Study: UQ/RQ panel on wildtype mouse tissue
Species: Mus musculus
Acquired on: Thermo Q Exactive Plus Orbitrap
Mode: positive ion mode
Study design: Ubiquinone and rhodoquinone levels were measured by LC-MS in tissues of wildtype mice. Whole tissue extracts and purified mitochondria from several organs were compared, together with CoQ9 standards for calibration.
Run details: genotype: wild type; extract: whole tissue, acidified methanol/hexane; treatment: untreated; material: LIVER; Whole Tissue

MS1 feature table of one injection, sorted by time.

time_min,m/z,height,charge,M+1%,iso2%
10.86,864.507,1.9e4,-,-,-
10.87,815.696,4.0e4,-,-,-
10.87,795.572,2.2e4,-,-,-
10.87,815.554,1.9e4,-,-,-
10.87,881.509,2.6e4,-,-,-
10.87,815.703,3.7e4,-,-,-
10.87,890.556,2.1e4,-,-,-
10.87,906.630,2.8e4,-,-,-
10.88,816.555,2.4e4,-,-,-
10.88,730.556,1.7e4,-,-,-
10.88,861.495,3.0e4,-,-,-
10.88,908.511,2.4e4,-,-,-
10.89,878.593,2.3e4,-,-,-
10.89,907.502,2.0e4,-,-,-
10.90,852.485,1.9e4,-,-,-
10.90,816.565,1.8e4,-,-,-
10.90,850.492,1.9e4,-,-,-
10.90,760.294,1.8e4,-,-,-
10.91,822.611,2.3e4,-,-,-
10.91,816.552,2.0e4,-,-,-
10.91,858.486,2.7e4,-,-,-
10.92,872.481,1.6e4,-,-,-
10.92,801.684,2.1e4,-,-,-
10.92,854.483,2.1e4,-,-,-
10.93,865.502,1.9e4,-,-,-
10.93,823.455,1.8e4,-,-,-
10.93,941.479,3.4e4,-,-,-
10.93,815.692,3.1e4,-,-,-
10.93,820.444,2.6e4,-,-,-
10.93,852.462,2.4e4,-,-,-
10.93,813.041,1.6e4,-,-,-
10.94,882.493,2.8e4,-,-,-
10.94,772.442,2.0e4,-,-,-
10.94,854.459,1.8e4,-,-,-
10.94,774.573,2.8e4,-,-,-
10.94,824.458,2.2e4,1,52,-
10.94,796.443,1.8e4,-,-,-
10.94,851.482,1.6e4,-,-,-
10.94,912.528,4.2e4,-,-,-
10.94,914.529,2.8e4,-,-,-
10.94,892.473,2.2e4,-,-,-
10.94,703.574,1.7e4,-,-,-
10.94,945.486,3.7e4,1,49,38
10.95,908.496,3.7e4,-,-,-
10.95,917.464,1.8e4,-,-,-
10.95,890.550,2.5e4,-,-,-
10.95,824.440,2.5e4,-,-,-
10.95,880.496,1.7e4,-,-,-
10.95,850.491,1.9e4,-,-,-
10.95,907.503,1.9e4,-,-,-
10.96,824.461,2.1e4,-,-,-
10.96,821.445,2.0e4,-,-,-
10.96,879.498,1.7e4,-,-,-
10.96,852.469,2.4e4,-,-,-
10.96,875.471,1.8e4,-,-,-
10.96,855.466,1.8e4,-,-,-
10.96,815.553,1.6e4,-,-,-
10.97,944.485,4.3e4,-,-,-
10.97,822.437,3.3e4,-,-,-
10.97,853.471,2.8e4,-,-,-
10.97,853.464,2.4e4,-,-,-
10.97,824.441,2.3e4,-,-,-
10.97,893.472,1.7e4,-,-,-
10.98,889.559,3.8e4,-,-,-
10.98,801.681,2.1e4,-,-,-
10.98,946.491,2.0e4,-,-,-
10.98,931.502,1.9e4,-,-,-
10.98,760.294,1.8e4,-,-,-
10.98,881.500,2.3e4,-,-,-
10.98,823.458,1.9e4,-,-,-
10.98,818.569,1.7e4,-,-,-
10.98,942.485,2.3e4,-,-,-
10.98,815.706,3.4e4,-,-,-
10.98,869.476,1.6e4,-,-,-
10.99,866.515,2.1e4,-,-,-
10.99,797.443,1.8e4,-,-,-
10.99,878.570,2.2e4,-,-,-
10.99,795.579,2.3e4,-,-,-
10.99,824.462,1.6e4,-,-,-
11.00,890.547,2.4e4,-,-,-
11.00,826.555,1.6e4,-,-,-
11.00,913.532,4.0e4,-,-,-
11.00,868.499,1.8e4,-,-,-
11.01,906.605,2.2e4,-,-,-
11.01,852.489,2.1e4,-,-,-
11.03,883.511,2.5e4,-,-,-
11.03,860.630,2.4e4,-,-,-
11.03,874.499,2.0e4,-,-,-
11.03,899.487,1.7e4,-,-,-
11.03,889.565,3.4e4,-,-,-
11.03,818.577,1.8e4,-,-,-
11.04,894.564,1.6e4,-,-,-
11.04,866.514,2.0e4,-,-,-
11.05,853.485,1.7e4,-,-,-
11.05,858.500,2.9e4,-,-,-
11.05,816.552,2.0e4,-,-,-
11.06,818.564,1.8e4,-,-,-
11.06,907.508,1.7e4,-,-,-
11.08,860.633,2.4e4,-,-,-
11.08,908.512,2.0e4,-,-,-
11.08,877.560,2.0e4,-,-,-
11.08,867.515,1.8e4,-,-,-
11.08,760.215,1.6e4,-,-,-
11.09,856.578,2.2e4,-,-,-
11.09,903.573,1.6e4,-,-,-
11.09,800.625,1.8e4,-,-,-
11.09,760.294,1.8e4,-,-,-
11.09,843.530,1.7e4,-,-,-
11.09,831.566,1.7e4,-,-,-
11.09,866.520,2.6e4,1,78,-
11.09,868.538,2.3e4,-,-,-
11.09,907.522,1.6e4,-,-,-
11.10,890.543,2.9e4,-,-,-
11.10,850.496,2.6e4,-,-,-
11.10,774.570,2.9e4,-,-,-
11.10,926.513,2.1e4,-,-,-
11.11,800.637,1.9e4,-,-,-
11.11,891.534,1.6e4,-,-,-
11.11,918.543,1.8e4,-,-,-
11.11,850.474,2.6e4,-,-,-
11.12,822.602,2.6e4,-,-,-
11.12,850.494,2.3e4,-,-,-
11.13,900.545,1.8e4,-,-,-
11.13,878.584,2.5e4,-,-,-
11.13,842.528,2.4e4,-,-,-
11.13,839.558,2.2e4,-,-,-
11.13,877.567,2.6e4,-,-,-
11.14,874.491,2.2e4,1,67,-
11.14,870.536,1.8e4,1,69,-
11.14,867.517,1.7e4,-,-,-
11.14,902.587,3.7e4,1,56,-
11.14,774.580,2.9e4,-,-,-
11.14,856.574,2.2e4,-,-,-
11.14,895.551,1.7e4,-,-,-
11.14,913.550,1.6e4,-,-,-
11.15,906.604,2.5e4,-,-,-
11.15,860.636,2.0e4,-,-,-
11.15,800.635,1.9e4,-,-,-
11.15,868.530,2.6e4,1,52,-
11.16,815.694,4.4e4,-,-,-
11.16,892.520,1.8e4,-,-,-
11.17,816.568,2.1e4,-,-,-
11.17,774.569,3.0e4,-,-,-
11.17,870.546,2.0e4,-,-,-
11.17,874.510,2.0e4,-,-,-
11.17,883.504,2.2e4,-,-,-
11.19,839.541,1.9e4,-,-,-
11.19,877.564,2.4e4,-,-,-
11.20,889.578,3.7e4,-,-,-
11.20,907.516,1.8e4,-,-,-
11.20,862.511,2.3e4,-,-,-
11.20,831.570,2.1e4,-,-,-
11.20,868.523,1.9e4,-,-,-
11.21,816.554,2.2e4,-,-,-
11.22,854.582,2.0e4,-,-,-
11.22,903.591,2.1e4,-,-,-
11.23,868.536,2.0e4,-,-,-
11.23,907.491,1.6e4,-,-,-
11.23,868.525,1.9e4,-,-,-
11.24,822.594,2.8e4,-,-,-
11.24,818.574,2.3e4,-,-,-
11.24,877.555,2.1e4,-,-,-
11.24,800.623,1.7e4,-,-,-
11.25,856.575,2.4e4,-,-,-
11.25,903.592,2.0e4,-,-,-
11.25,907.492,1.9e4,-,-,-
11.25,866.495,2.4e4,-,-,-
11.25,908.516,2.2e4,-,-,-
11.25,900.516,1.8e4,-,-,-
11.26,912.536,2.0e4,-,-,-
11.26,800.645,1.8e4,-,-,-
11.26,752.546,2.0e4,-,-,-
11.26,842.524,2.1e4,1,55,-
11.27,890.558,1.9e4,-,-,-
11.27,822.602,3.0e4,-,-,-
11.27,918.541,1.8e4,-,-,-
11.28,840.562,1.6e4,-,-,-
11.28,912.534,2.2e4,-,-,-
11.29,850.495,2.7e4,-,-,-
11.29,866.514,2.0e4,-,-,-
11.30,907.497,2.5e4,-,-,-
11.30,941.484,3.1e4,-,-,-
11.30,774.585,2.9e4,-,-,-
11.31,903.570,1.7e4,-,-,-
11.32,749.535,2.1e4,-,-,-
11.32,818.586,2.0e4,-,-,-
11.32,824.590,1.7e4,-,-,-
11.32,906.604,2.9e4,-,-,-
11.32,903.591,2.3e4,-,-,-
11.33,900.541,1.6e4,-,-,-
11.34,866.507,2.0e4,-,-,-
11.34,839.559,1.8e4,-,-,-
11.34,877.563,2.3e4,-,-,-
11.34,856.578,2.1e4,-,-,-
11.34,926.508,1.7e4,-,-,-
11.34,908.513,1.9e4,-,-,-
11.35,760.294,2.1e4,-,-,-
11.35,818.577,1.9e4,1,59,-
11.35,907.512,1.8e4,-,-,-
11.35,800.631,2.1e4,-,-,-
